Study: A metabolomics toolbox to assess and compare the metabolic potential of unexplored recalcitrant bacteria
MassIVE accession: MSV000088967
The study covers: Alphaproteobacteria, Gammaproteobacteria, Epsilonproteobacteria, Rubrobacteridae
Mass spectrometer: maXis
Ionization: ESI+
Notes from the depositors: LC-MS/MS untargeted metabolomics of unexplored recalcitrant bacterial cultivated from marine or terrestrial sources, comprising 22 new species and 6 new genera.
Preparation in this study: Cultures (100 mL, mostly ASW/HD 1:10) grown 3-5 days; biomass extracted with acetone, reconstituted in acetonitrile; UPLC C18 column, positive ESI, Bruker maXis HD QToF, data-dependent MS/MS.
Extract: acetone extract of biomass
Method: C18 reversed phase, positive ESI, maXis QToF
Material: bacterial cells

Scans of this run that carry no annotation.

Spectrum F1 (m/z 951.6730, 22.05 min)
major (above 20% of base peak)	951.6716
minor (below 20%)	309.2767; 711.4669; 949.6566

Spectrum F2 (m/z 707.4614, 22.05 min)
major (above 20% of base peak)	707.4619
minor (below 20%)	309.2786; 705.4497; 705.9498

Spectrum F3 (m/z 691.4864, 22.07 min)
major (above 20% of base peak)	691.4877
minor (below 20%)	128.0323; 131.0497; 435.2840; 436.2867; 604.4536; 673.4769; 689.4445; 689.5175; 689.9487

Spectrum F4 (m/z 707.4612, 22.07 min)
major (above 20% of base peak)	707.4622
minor (below 20%)	309.2790; 664.4543; 705.4445; 705.4937

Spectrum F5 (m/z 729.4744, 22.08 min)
major (above 20% of base peak)	727.5075; 729.4750
minor (below 20%)	309.2790; 321.2420; 664.4539; 727.9629

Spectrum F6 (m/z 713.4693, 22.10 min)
major (above 20% of base peak)	713.4683
minor (below 20%)	62.9814; 104.0086; 116.0087; 120.0034; 150.0142; 301.1756; 312.2285; 326.2442; 427.2538; 457.2653; 683.4576; 684.4609; 685.4661; 711.4576; 711.9599

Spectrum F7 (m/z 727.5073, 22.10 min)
major (above 20% of base peak)	727.5074
minor (below 20%)	309.2791; 310.2828; 725.4657; 725.5194; 725.9800

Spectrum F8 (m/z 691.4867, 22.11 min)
major (above 20% of base peak)	691.4873
minor (below 20%)	128.0313; 435.2840; 436.2861; 604.4546; 605.4556; 673.4764; 689.4487; 689.5161

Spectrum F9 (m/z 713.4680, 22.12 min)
major (above 20% of base peak)	713.4688
minor (below 20%)	62.9817; 81.0309; 104.0088; 115.1120; 116.0090; 120.0034; 187.0456; 301.1761; 312.2283; 427.2560; 428.2579; 457.2658; 683.4579; 684.4617; 710.9885; 711.4584; 711.9603

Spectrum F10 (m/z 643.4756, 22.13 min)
major (above 20% of base peak)	643.4760
minor (below 20%)	640.9191; 641.4223; 641.4728; 641.9253

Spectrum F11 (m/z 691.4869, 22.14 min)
major (above 20% of base peak)	691.4877
minor (below 20%)	128.0321; 348.2529; 435.2836; 436.2875; 604.4541; 673.4804; 689.5164

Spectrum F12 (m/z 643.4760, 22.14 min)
major (above 20% of base peak)	643.4764
minor (below 20%)	640.9182; 641.4233; 641.4766; 641.9258

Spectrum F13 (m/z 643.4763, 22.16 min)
major (above 20% of base peak)	643.4759
minor (below 20%)	640.9178; 641.4225; 641.9243

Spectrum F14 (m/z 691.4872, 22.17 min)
major (above 20% of base peak)	691.4872
minor (below 20%)	128.0315; 348.2512; 435.2837; 436.2871; 604.4548; 605.4595; 673.4773; 689.5112

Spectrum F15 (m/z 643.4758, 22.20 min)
major (above 20% of base peak)	643.4756
minor (below 20%)	640.9169; 641.4222; 641.4965; 641.9242

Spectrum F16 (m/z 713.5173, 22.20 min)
major (above 20% of base peak)	713.5171
minor (below 20%)	62.9819; 120.0035; 312.2274; 427.2541; 683.4581; 684.4614; 685.4731

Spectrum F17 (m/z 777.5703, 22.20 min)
major (above 20% of base peak)	777.5697
minor (below 20%)	271.0285; 713.4692; 775.0070; 775.5126; 775.5891

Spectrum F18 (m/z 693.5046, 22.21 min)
major (above 20% of base peak)	691.4861; 693.4990
minor (below 20%)	435.2830; 436.2869; 604.4534; 673.4774; 691.1370

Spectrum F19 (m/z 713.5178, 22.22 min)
major (above 20% of base peak)	713.5175
minor (below 20%)	120.0034; 312.2285; 683.4575; 685.4718; 711.4934

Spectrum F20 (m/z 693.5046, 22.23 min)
major (above 20% of base peak)	691.4861; 693.5005
minor (below 20%)	435.2827; 436.2870; 691.1381

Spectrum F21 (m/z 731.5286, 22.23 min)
major (above 20% of base peak)	731.5275
minor (below 20%)	664.4547; 665.4592; 728.9684; 729.0106; 729.4735; 729.9770

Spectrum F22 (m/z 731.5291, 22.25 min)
major (above 20% of base peak)	731.5280
minor (below 20%)	664.4551; 728.9705; 729.0121; 729.4761; 729.9763

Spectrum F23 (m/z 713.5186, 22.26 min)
major (above 20% of base peak)	713.5176
minor (below 20%)	312.2276; 427.2524; 683.4588; 685.4737; 711.4900

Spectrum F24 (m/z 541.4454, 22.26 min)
major (above 20% of base peak)	541.4448
minor (below 20%)	539.3542; 539.4296

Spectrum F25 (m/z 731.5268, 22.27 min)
major (above 20% of base peak)	731.5271
minor (below 20%)	664.4564; 728.9696; 729.4734; 729.9753

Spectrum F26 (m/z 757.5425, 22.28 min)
major (above 20% of base peak)	757.5428
minor (below 20%)	756.0200

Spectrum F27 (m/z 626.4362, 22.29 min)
major (above 20% of base peak)	626.4361
minor (below 20%)	301.1759; 370.2328

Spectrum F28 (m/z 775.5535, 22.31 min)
major (above 20% of base peak)	775.5539
minor (below 20%)	463.2514; 772.9979; 773.5029; 774.0023

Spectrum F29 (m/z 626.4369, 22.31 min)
major (above 20% of base peak)	370.2331; 626.4369

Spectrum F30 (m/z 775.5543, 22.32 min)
major (above 20% of base peak)	775.5544
minor (below 20%)	463.2515; 772.9977; 773.5063; 774.0027

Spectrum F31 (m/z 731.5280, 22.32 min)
major (above 20% of base peak)	731.5282
minor (below 20%)	419.2274; 664.4547; 665.4600; 728.9695; 729.4730; 729.9765

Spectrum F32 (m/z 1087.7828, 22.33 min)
major (above 20% of base peak)	1085.7682; 1087.7838
minor (below 20%)	771.5250; 772.5247; 805.5268; 806.5375; 929.6199; 930.6206; 943.6312

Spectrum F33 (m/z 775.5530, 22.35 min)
major (above 20% of base peak)	775.5540
minor (below 20%)	463.2512; 773.5066; 774.0023

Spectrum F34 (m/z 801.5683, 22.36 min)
major (above 20% of base peak)	801.5693
minor (below 20%)	463.2509; 664.4556; 731.5240; 799.5681

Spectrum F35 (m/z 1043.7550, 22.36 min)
major (above 20% of base peak)	1041.7410; 1043.7567
minor (below 20%)	727.4985; 761.5012; 885.5919; 899.6079

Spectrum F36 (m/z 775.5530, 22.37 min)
major (above 20% of base peak)	775.5534
minor (below 20%)	463.2523; 773.4995

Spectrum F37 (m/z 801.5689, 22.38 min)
major (above 20% of base peak)	801.5694
minor (below 20%)	463.2501; 664.4570; 665.4565

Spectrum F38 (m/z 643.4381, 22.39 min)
major (above 20% of base peak)	643.4385
minor (below 20%)	309.2812; 611.4137; 640.9186; 641.4241; 641.4950; 641.9258

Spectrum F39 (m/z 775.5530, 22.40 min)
major (above 20% of base peak)	775.5536
minor (below 20%)	772.9932; 773.4973; 774.0024

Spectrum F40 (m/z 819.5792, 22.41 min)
major (above 20% of base peak)	819.5799
minor (below 20%)	507.2786; 614.4363; 683.4581; 684.4597; 817.5394; 817.5767
